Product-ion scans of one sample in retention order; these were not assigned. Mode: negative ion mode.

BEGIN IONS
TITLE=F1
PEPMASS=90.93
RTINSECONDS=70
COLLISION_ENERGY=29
72.92 1
90.63 100
END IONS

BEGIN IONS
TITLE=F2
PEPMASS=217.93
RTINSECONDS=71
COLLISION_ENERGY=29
120.78 100
END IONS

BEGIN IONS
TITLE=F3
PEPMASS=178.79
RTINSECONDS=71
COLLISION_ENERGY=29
88.79 6
92.89 5
106.29 1
112.89 1
118.91 8
134.82 100
135.90 5
142.91 7
160.89 11
162.84 37
END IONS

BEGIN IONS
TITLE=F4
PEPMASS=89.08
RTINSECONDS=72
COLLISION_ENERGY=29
60.92 100
END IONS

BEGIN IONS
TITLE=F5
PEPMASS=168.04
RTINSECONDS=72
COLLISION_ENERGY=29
80.69 1
108.95 1
116.91 1
117.95 2
123.93 100
134.91 1
138.92 2
147.98 75
148.93 5
150.99 1
END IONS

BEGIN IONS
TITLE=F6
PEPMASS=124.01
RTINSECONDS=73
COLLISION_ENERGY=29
59.67 4
61.74 100
79.00 15
79.81 65
91.85 2
92.88 2
103.72 2
104.72 8
105.79 2
123.84 22
END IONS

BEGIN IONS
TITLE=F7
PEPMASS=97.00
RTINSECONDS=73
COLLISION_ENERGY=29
52.74 3
96.67 100
END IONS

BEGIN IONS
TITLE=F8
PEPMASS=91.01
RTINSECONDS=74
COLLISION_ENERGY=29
71.99 1
73.07 1
90.84 100
END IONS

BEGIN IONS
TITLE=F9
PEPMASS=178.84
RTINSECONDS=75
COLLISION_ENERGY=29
88.85 4
92.85 4
118.94 9
130.87 1
134.81 100
135.96 5
142.91 7
148.96 2
160.94 17
163.02 35
END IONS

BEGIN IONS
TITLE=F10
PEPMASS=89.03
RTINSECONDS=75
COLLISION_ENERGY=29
87.92 20
88.71 100
END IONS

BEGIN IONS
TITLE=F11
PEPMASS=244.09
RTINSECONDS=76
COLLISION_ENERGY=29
95.78 54
108.83 7
109.91 10
117.88 68
161.94 6
163.98 67
181.79 10
197.86 11
225.80 100
226.95 13
END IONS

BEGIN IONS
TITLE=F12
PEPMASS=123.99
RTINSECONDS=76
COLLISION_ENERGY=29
59.86 2
61.76 100
79.54 70
91.79 3
92.93 2
103.84 5
104.83 11
105.70 2
123.86 21
END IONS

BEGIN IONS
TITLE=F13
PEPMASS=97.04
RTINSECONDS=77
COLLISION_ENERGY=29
52.76 2
66.90 1
96.72 100
END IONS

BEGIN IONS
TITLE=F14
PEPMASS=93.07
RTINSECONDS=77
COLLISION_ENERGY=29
91.96 4
92.82 100
END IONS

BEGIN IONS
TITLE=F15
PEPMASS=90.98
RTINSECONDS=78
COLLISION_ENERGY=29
59.89 1
90.63 100
END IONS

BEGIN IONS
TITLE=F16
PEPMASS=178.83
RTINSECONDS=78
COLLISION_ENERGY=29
86.74 1
88.79 5
106.75 2
118.91 7
130.89 2
134.76 100
142.93 9
161.01 20
162.90 2
179.06 1
END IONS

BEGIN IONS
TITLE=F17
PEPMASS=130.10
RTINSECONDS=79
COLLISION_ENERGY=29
84.83 1
129.91 100
END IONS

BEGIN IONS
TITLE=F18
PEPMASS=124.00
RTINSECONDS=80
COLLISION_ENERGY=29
59.85 1
61.75 100
78.88 10
79.73 64
91.91 3
92.84 1
103.78 2
105.00 9
122.41 5
123.92 21
END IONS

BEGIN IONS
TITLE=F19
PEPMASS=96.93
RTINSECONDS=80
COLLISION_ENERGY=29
52.65 3
96.71 100
END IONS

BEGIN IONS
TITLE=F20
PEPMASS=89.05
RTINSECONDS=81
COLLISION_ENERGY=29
70.89 1
88.76 100
END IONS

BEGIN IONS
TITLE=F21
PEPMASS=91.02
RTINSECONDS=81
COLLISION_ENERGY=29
89.85 8
90.75 100
END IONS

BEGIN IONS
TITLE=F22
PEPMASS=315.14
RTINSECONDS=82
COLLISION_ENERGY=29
107.73 5
108.83 8
150.92 6
152.00 35
152.81 100
153.92 8
162.96 7
164.90 14
206.93 4
224.97 10
END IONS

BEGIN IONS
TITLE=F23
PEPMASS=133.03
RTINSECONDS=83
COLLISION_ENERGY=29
132.86 100
END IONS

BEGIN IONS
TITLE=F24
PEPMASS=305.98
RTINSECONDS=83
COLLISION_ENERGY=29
133.02 30
188.84 23
189.83 42
207.06 20
263.04 32
279.05 19
281.14 100
287.23 34
288.61 98
306.06 96
END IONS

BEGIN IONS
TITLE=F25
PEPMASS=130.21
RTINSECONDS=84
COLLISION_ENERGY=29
129.85 100
END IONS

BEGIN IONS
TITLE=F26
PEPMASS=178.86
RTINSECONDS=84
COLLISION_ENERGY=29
88.82 7
118.77 11
130.87 5
132.92 100
134.79 92
142.84 15
148.90 3
151.10 2
160.77 22
178.92 2
END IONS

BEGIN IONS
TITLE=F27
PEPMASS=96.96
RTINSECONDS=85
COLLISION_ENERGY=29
52.75 3
96.66 100
END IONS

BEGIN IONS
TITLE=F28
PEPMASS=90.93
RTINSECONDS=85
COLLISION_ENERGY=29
75.95 1
90.82 100
END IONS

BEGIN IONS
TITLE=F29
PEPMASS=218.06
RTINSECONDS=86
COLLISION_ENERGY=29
87.76 100
146.03 7
173.00 1
END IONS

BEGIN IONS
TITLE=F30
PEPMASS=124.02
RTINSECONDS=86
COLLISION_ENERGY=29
61.82 100
79.11 18
79.78 63
80.88 2
91.14 1
91.91 1
92.72 3
103.85 3
104.77 11
123.82 36
END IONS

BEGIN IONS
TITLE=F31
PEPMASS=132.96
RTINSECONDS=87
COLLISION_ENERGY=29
114.93 1
132.89 100
END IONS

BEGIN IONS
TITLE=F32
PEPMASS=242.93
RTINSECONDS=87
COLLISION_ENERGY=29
96.71 7
110.88 1
162.90 92
163.94 4
170.85 100
171.93 4
199.39 2
200.09 4
215.06 1
END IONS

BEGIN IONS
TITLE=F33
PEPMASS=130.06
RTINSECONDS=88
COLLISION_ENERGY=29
82.87 1
84.70 1
85.91 1
129.83 100
END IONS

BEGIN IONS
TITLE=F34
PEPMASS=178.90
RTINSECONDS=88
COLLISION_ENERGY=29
88.73 9
112.70 4
118.91 10
130.86 3
132.85 46
134.29 14
134.90 100
142.92 13
148.82 4
160.91 27
END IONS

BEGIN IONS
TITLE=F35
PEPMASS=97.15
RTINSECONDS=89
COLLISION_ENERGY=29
52.70 100
78.88 1
END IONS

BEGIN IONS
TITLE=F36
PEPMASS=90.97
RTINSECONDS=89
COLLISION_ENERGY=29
58.93 1
59.90 1
72.90 1
90.83 100
END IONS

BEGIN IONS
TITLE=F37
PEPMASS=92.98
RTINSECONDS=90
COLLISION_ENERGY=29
91.84 5
92.78 100
END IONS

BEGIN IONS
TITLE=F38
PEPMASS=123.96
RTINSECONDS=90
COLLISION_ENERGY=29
61.73 100
79.50 87
91.93 2
92.77 1
103.84 7
104.97 12
105.91 4
123.85 24
END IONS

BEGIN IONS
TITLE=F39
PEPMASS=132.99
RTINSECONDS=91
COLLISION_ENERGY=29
132.99 100
END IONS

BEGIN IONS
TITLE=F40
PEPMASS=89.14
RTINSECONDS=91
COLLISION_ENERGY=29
87.86 13
88.78 100
END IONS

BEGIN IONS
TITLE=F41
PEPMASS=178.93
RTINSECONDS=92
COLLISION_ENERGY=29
86.90 3
88.84 11
112.90 3
118.83 9
130.84 4
132.92 35
134.85 100
142.88 17
148.92 2
160.94 24
END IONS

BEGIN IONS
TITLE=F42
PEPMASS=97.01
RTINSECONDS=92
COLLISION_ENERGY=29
52.81 3
96.74 100
END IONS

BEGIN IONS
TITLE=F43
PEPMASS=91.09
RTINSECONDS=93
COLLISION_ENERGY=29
59.90 35
70.91 20
88.91 100
END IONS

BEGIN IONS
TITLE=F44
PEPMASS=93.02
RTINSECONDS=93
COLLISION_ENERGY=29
91.76 5
92.69 100
END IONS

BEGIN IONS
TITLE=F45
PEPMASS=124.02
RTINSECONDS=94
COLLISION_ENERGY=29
59.77 2
61.75 100
78.29 2
79.68 77
80.96 1
92.80 4
103.76 3
104.77 10
105.84 3
123.88 26
END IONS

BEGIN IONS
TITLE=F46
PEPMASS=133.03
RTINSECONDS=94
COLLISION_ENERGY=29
114.96 1
132.96 100
END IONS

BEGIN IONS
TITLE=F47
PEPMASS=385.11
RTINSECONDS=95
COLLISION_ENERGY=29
222.89 100
END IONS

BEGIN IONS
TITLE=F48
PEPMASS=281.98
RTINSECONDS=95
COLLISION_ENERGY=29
132.80 3
149.80 100
150.80 6
END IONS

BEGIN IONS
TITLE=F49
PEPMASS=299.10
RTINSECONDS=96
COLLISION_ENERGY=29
136.85 100
END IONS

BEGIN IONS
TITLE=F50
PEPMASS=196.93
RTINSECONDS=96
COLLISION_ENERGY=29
61.81 100
150.97 2
151.93 2
152.82 2
181.03 1
END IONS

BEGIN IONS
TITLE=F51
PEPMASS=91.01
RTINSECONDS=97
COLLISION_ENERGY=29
71.92 1
90.65 100
END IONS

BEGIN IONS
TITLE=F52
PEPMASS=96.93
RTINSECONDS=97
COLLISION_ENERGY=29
52.78 4
96.70 100
END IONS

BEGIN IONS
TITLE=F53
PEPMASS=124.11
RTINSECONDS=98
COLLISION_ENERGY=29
59.85 1
61.78 100
78.20 2
79.61 78
91.74 6
92.93 3
103.89 9
104.85 8
106.13 1
123.87 29
END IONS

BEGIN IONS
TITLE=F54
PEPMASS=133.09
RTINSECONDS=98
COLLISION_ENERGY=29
114.90 2
132.93 100
END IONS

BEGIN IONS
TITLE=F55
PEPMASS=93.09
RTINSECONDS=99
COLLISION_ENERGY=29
91.88 3
92.72 100
END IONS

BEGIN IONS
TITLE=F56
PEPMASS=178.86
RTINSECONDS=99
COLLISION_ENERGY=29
86.70 4
88.85 11
112.82 4
118.78 7
132.99 20
134.71 100
142.91 15
149.02 3
158.96 4
160.74 38
END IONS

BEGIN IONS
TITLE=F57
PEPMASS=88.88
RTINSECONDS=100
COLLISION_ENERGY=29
87.90 17
88.90 100
END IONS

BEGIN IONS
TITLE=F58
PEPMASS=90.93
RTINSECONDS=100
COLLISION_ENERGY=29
72.93 1
75.97 1
90.68 100
END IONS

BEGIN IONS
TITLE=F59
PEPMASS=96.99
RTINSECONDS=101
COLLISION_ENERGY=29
52.75 3
96.66 100
END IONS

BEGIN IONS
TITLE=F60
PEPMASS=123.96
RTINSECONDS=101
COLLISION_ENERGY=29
59.88 2
61.79 100
78.90 4
79.68 62
91.94 2
92.94 2
103.82 5
104.82 10
105.99 2
123.75 26
END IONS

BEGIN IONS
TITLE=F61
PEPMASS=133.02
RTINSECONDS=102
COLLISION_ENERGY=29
82.99 1
96.89 1
100.91 1
113.92 1
114.79 2
115.93 1
132.82 100
END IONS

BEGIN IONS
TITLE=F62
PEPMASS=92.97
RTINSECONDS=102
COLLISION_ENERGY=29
58.91 1
71.89 1
73.03 1
92.78 100
END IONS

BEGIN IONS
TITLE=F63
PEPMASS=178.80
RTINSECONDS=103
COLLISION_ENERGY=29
88.78 15
112.81 5
118.76 19
130.86 6
132.84 26
134.22 22
134.87 100
135.88 7
142.90 31
160.92 49
END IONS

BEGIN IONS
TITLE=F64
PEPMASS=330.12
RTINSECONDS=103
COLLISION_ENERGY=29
133.86 3
134.94 3
149.79 1
300.18 2
312.05 100
313.21 11
END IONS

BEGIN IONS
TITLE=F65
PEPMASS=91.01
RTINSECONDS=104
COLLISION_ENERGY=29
77.08 1
90.76 100
END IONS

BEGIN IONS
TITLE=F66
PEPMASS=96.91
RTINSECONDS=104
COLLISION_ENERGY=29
52.76 3
96.83 100
END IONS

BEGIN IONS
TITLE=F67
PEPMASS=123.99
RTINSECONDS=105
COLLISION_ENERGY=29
59.82 5
61.23 8
61.85 100
79.09 23
79.75 62
91.97 2
92.92 2
104.10 9
104.91 13
123.81 33
END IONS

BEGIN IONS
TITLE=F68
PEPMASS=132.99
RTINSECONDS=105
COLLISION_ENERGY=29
114.79 2
132.91 100
END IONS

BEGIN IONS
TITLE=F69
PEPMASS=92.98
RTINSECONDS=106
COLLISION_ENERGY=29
91.71 5
92.72 100
END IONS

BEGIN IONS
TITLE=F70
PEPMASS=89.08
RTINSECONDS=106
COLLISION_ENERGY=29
58.93 1
75.02 1
88.79 100
END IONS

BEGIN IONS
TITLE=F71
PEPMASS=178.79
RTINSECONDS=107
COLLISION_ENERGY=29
88.64 21
112.84 8
118.78 17
130.89 7
132.89 24
134.12 9
134.74 100
142.71 25
148.99 5
160.83 57
END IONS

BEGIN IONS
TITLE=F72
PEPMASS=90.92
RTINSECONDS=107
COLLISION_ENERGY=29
75.89 1
76.89 1
88.89 1
90.79 100
END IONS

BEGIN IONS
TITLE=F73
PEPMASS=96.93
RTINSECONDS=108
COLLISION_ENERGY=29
52.66 4
96.70 100
END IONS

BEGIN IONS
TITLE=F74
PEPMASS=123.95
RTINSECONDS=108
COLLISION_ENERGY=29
59.70 1
60.60 1
61.62 100
79.51 78
91.79 2
92.67 1
104.11 4
104.91 12
105.90 4
123.82 26
END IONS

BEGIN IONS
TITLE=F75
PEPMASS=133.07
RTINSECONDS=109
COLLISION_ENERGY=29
114.82 2
132.97 100
END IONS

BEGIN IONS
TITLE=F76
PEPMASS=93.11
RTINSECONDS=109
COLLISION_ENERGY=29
61.89 1
92.80 100
END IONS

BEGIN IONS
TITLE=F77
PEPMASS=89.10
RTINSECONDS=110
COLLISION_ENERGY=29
87.84 11
88.80 100
END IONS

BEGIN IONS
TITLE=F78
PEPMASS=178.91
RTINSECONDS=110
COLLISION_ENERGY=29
88.76 28
106.65 8
118.83 29
132.92 28
134.22 13
134.89 100
142.85 44
148.87 9
160.91 88
178.98 8
END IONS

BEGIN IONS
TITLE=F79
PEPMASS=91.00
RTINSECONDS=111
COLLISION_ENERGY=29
73.04 1
90.83 100
END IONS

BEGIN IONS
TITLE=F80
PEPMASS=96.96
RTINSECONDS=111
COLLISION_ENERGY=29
52.76 3
96.74 100
END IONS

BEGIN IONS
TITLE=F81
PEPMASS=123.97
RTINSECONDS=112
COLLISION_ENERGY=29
59.98 1
61.80 100
78.83 12
79.65 66
91.64 2
103.86 7
104.80 10
106.02 4
123.83 24
END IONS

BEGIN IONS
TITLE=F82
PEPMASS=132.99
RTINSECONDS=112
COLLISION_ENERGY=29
114.90 2
132.94 100
END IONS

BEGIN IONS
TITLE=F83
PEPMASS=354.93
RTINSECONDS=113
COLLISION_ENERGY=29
311.19 100
END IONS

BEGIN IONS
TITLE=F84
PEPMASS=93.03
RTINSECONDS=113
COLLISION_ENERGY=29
72.91 1
73.92 1
90.92 1
92.66 100
END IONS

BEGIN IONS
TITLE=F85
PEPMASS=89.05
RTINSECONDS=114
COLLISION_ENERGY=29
58.93 1
88.75 100
END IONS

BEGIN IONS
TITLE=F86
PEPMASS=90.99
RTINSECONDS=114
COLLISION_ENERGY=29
70.98 1
72.99 1
90.78 100
END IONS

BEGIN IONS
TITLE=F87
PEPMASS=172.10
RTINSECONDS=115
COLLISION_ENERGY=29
71.77 1
72.72 2
152.93 48
153.94 100
155.02 3
172.09 80
END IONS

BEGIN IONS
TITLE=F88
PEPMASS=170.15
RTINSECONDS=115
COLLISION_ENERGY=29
71.75 4
151.91 50
152.88 100
154.02 5
169.97 24
END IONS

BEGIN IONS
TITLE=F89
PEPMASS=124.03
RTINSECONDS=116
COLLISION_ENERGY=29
61.67 100
79.54 80
91.75 2
92.82 2
104.23 6
104.85 14
105.62 2
120.92 1
123.79 24
END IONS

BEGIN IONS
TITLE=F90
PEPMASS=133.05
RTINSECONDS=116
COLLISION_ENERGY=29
114.87 3
132.84 100
END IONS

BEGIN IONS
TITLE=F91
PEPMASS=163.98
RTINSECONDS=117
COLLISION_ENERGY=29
71.85 2
146.83 73
163.91 100
END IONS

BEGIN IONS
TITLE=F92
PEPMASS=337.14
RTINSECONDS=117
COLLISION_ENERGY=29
162.80 7
190.95 100
192.02 4
END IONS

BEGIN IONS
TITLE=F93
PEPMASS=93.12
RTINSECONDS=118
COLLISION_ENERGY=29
61.93 1
92.80 100
END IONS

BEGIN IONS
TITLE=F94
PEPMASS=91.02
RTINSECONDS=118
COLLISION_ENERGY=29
70.93 1
71.92 1
90.73 100
END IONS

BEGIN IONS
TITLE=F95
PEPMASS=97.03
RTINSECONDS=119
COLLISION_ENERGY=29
52.75 3
96.77 100
END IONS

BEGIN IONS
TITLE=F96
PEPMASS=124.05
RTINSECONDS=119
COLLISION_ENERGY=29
59.77 1
61.59 100
79.60 95
90.92 2
91.87 5
92.69 4
103.89 5
104.94 14
105.97 3
123.82 25
END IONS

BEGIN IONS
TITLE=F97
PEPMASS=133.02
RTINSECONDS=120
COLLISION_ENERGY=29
115.00 2
132.89 100
END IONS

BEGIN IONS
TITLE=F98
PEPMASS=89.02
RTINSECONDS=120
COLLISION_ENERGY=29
60.97 1
75.91 1
88.74 100
END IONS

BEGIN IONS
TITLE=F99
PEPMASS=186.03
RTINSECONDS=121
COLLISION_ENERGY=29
124.82 100
125.87 7
140.85 2
141.90 2
146.92 2
148.06 2
166.92 5
167.82 2
168.90 4
186.02 9
END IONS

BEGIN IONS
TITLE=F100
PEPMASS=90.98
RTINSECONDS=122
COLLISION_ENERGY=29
89.90 10
90.79 100
END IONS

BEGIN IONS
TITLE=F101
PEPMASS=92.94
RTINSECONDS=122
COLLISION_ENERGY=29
72.90 1
92.76 100
END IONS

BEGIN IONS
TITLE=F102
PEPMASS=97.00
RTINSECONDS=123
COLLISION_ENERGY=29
52.76 5
96.92 100
END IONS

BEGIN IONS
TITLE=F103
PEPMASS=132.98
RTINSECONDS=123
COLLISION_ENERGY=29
114.83 3
132.93 100
END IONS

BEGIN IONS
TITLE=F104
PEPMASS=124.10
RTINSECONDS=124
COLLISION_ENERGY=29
59.80 1
61.80 100
79.10 20
79.80 50
91.75 6
92.71 1
103.91 5
104.93 14
105.98 2
123.82 26
END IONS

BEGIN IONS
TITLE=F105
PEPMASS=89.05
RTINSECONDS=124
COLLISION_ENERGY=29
87.92 15
88.89 100
END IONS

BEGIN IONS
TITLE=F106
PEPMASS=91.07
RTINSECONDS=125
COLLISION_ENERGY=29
73.01 1
76.90 1
90.77 100
END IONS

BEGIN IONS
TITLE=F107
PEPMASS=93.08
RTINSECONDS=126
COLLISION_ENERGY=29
72.88 1
92.73 100
END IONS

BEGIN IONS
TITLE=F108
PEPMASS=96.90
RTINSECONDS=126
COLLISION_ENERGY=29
52.64 3
96.68 100
END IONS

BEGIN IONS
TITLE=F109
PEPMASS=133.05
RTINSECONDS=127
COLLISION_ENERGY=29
114.81 3
132.91 100
END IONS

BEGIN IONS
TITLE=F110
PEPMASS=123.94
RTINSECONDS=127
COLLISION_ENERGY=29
59.88 5
61.74 100
78.41 3
79.66 64
91.81 2
92.71 3
104.59 14
105.29 2
106.07 1
123.85 30
END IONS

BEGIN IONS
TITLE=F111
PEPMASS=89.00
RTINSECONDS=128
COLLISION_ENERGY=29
87.79 12
88.69 100
END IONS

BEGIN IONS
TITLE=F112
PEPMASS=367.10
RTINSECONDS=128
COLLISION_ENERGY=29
172.95 2
190.96 100
192.14 1
192.96 6
END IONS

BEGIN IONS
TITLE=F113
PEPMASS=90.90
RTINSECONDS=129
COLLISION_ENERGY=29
89.92 11
90.75 100
END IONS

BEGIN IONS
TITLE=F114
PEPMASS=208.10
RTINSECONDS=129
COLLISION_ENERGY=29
118.95 4
119.87 20
120.94 9
145.01 4
146.03 8
162.82 3
163.93 100
165.02 4
189.01 3
189.97 7
END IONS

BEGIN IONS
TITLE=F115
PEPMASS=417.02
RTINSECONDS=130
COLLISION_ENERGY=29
208.01 100
END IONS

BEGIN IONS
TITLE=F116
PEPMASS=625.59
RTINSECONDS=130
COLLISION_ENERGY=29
272.30 2
413.36 4
414.54 33
415.21 100
416.24 43
417.07 4
455.39 4
606.04 3
607.52 3
608.73 2
END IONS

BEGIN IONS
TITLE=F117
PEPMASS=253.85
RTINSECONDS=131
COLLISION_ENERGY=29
207.13 19
208.04 100
234.95 3
236.10 1
END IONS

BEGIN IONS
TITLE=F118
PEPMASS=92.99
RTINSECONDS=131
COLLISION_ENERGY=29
60.00 1
60.95 1
73.98 1
92.81 100
END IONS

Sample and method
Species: Nicotiana tabacum
Material: leaf
Method: LC-MS negative ion mode, Thermo LTQ
Strain: White Burley
Title: M-CMV infected Nicotiana tabacum
